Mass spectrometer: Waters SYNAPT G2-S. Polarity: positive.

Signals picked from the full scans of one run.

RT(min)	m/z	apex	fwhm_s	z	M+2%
5.90	1109.021	6.6e3	10	-	-
5.90	1103.370	6.4e3	6	-	-
5.90	1171.457	6.4e3	11	-	-
5.90	1049.244	6.4e3	7	-	-
5.90	1108.373	5.9e3	7	-	-
5.90	1049.130	5.9e3	9	-	-
5.90	1177.772	5.4e3	7	-	-
5.92	1038.459	8.3e3	7	3	-
5.92	891.251	8.3e3	9	-	-
5.92	1167.327	8.3e3	7	-	-
5.92	1107.315	8.2e3	8	-	-
5.92	891.014	7.4e3	7	-	-
5.92	1047.630	6.9e3	7	-	-
5.92	1111.670	5.4e3	5	-	-
5.92	1047.079	5.0e3	8	2	-
5.95	1177.646	7.9e3	8	-	-
5.95	1171.394	7.6e3	7	-	-
5.95	1109.376	7.3e3	11	-	-
5.95	1041.184	7.2e3	5	-	-
5.95	1107.551	6.7e3	11	-	-
5.95	1108.606	6.6e3	9	-	-
5.95	1172.210	6.2e3	5	-	-
5.95	1181.399	6.1e3	7	-	-
6.23	1170.390	8.0e3	7	-	-
6.23	1166.323	6.0e3	6	-	-
6.23	1036.682	4.7e3	9	-	-
6.27	1166.269	3.8e3	9	-	-
6.27	995.439	2.0e3	7	-	-
6.28	202.123	7.4e3	4	-	-
6.28	1168.962	7.2e3	5	-	-
6.28	984.702	4.1e3	6	-	-
6.28	1100.594	3.9e3	7	-	-
6.30	1169.823	7.4e3	10	-	-
6.32	1036.627	7.7e3	5	-	-
6.32	1039.680	6.0e3	3	-	-
6.32	985.805	2.1e3	17	-	-
6.34	1112.315	4.1e3	6	-	-
6.35	1112.576	4.7e3	6	-	-
6.35	986.013	1.9e3	12	-	-
6.37	1170.206	2.6e3	12	-	-
